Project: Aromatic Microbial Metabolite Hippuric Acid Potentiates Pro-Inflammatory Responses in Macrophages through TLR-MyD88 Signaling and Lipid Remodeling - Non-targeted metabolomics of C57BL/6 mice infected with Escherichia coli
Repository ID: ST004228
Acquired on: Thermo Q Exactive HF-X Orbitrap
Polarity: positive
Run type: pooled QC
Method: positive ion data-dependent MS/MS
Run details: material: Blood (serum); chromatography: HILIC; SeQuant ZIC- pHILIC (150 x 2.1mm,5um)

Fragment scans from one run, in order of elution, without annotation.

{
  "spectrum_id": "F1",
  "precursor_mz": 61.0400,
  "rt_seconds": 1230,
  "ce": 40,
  "mz_array": [50.648, 52.509, 57.680, 61.040],
  "intensity_array": [1.35, 1.18, 1.34, 100.00]
}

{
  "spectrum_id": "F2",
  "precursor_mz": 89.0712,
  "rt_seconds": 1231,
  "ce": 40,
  "mz_array": [71.069, 72.045, 89.073],
  "intensity_array": [40.60, 100.00, 17.46]
}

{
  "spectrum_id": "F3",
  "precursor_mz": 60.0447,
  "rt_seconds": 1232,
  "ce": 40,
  "mz_array": [60.045, 60.056, 60.081],
  "intensity_array": [100.00, 44.80, 29.96]
}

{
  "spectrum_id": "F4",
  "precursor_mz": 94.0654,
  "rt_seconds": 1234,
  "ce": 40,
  "mz_array": [50.585, 71.491, 88.761, 94.065],
  "intensity_array": [2.34, 2.19, 2.18, 100.00]
}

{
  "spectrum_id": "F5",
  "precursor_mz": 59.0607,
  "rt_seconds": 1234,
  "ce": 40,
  "mz_array": [54.498, 59.061],
  "intensity_array": [1.82, 100.00]
}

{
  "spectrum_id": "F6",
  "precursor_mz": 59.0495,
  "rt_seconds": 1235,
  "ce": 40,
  "mz_array": [59.049, 59.061],
  "intensity_array": [30.98, 100.00]
}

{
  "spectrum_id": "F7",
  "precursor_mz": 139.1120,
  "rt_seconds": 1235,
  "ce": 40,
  "mz_array": [51.949, 111.091, 139.112],
  "intensity_array": [54.74, 76.53, 100.00]
}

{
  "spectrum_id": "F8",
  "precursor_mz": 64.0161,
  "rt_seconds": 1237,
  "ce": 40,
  "mz_array": [50.229],
  "intensity_array": [100.00]
}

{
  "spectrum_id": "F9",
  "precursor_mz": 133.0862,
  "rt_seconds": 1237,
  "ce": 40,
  "mz_array": [53.082, 105.070],
  "intensity_array": [31.79, 100.00]
}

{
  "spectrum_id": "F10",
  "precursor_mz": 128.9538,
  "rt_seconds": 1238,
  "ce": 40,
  "mz_array": [61.974, 62.982, 128.954],
  "intensity_array": [11.19, 15.54, 100.00]
}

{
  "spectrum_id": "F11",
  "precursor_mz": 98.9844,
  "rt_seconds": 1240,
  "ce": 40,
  "mz_array": [50.048, 84.926, 98.984],
  "intensity_array": [2.25, 2.69, 100.00]
}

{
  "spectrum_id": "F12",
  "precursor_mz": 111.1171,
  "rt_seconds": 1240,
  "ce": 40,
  "mz_array": [55.055, 69.070, 70.040, 70.065, 83.061, 93.070],
  "intensity_array": [65.83, 100.00, 25.73, 78.13, 92.15, 42.04]
}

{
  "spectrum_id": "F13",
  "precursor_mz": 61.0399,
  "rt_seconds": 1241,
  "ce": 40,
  "mz_array": [61.040],
  "intensity_array": [100.00]
}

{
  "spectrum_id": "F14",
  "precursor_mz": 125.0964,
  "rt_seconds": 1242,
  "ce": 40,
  "mz_array": [97.076, 125.096],
  "intensity_array": [49.04, 100.00]
}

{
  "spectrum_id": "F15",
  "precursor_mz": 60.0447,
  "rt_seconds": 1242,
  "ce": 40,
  "mz_array": [54.727, 60.045],
  "intensity_array": [3.55, 100.00]
}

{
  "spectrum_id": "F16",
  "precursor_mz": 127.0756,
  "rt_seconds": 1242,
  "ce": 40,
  "mz_array": [81.070, 127.075],
  "intensity_array": [83.67, 100.00]
}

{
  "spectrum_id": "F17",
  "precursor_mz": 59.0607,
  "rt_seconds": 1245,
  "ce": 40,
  "mz_array": [59.050, 59.061],
  "intensity_array": [33.42, 100.00]
}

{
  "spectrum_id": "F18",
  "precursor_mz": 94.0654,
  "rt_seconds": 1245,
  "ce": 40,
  "mz_array": [72.902, 88.043, 91.350, 94.065],
  "intensity_array": [2.08, 1.95, 2.32, 100.00]
}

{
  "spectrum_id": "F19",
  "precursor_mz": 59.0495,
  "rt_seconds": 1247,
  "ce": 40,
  "mz_array": [59.049, 59.061],
  "intensity_array": [34.64, 100.00]
}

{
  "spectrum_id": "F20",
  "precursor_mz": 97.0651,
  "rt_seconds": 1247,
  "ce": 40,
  "mz_array": [60.075, 69.070, 70.064, 79.055, 97.065],
  "intensity_array": [10.72, 25.08, 10.09, 17.41, 100.00]
}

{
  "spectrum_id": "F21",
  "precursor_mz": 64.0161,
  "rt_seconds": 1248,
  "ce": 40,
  "mz_array": [50.256, 51.110, 52.590, 53.429, 53.885, 54.531, 54.534, 54.949, 55.343, 56.339, 56.862, 57.191, 58.085, 58.408, 58.800, 60.151, 62.153],
  "intensity_array": [70.07, 77.00, 88.87, 71.58, 83.15, 85.55, 79.88, 72.56, 96.92, 100.00, 79.49, 71.09, 77.39, 76.76, 76.61, 71.04, 74.17]
}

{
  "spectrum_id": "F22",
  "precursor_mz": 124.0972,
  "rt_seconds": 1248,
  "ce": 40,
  "mz_array": [82.088, 83.061, 97.009, 120.927],
  "intensity_array": [91.21, 100.00, 71.35, 93.81]
}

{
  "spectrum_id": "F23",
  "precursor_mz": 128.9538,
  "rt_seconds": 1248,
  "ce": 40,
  "mz_array": [62.982, 69.070, 92.002, 128.954],
  "intensity_array": [19.06, 16.32, 16.93, 100.00]
}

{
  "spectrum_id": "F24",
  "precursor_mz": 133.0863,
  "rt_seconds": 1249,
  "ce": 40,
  "mz_array": [76.931, 105.070],
  "intensity_array": [32.17, 100.00]
}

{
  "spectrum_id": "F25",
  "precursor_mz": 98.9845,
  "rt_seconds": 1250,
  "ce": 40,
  "mz_array": [98.984, 99.044, 99.055, 99.092],
  "intensity_array": [100.00, 3.47, 17.44, 6.30]
}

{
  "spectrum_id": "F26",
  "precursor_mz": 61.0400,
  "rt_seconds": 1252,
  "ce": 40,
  "mz_array": [55.421, 56.425, 61.040],
  "intensity_array": [1.33, 1.50, 100.00]
}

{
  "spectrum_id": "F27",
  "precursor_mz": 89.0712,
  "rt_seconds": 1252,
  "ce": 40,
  "mz_array": [71.069, 72.045],
  "intensity_array": [37.29, 100.00]
}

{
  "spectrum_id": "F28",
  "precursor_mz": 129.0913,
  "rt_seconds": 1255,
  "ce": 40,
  "mz_array": [84.044],
  "intensity_array": [100.00]
}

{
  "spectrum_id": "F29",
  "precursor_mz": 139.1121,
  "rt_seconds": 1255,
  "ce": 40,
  "mz_array": [71.061, 111.092, 139.112],
  "intensity_array": [85.82, 98.70, 100.00]
}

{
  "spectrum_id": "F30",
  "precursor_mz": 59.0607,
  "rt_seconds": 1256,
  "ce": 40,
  "mz_array": [55.683, 59.061],
  "intensity_array": [1.93, 100.00]
}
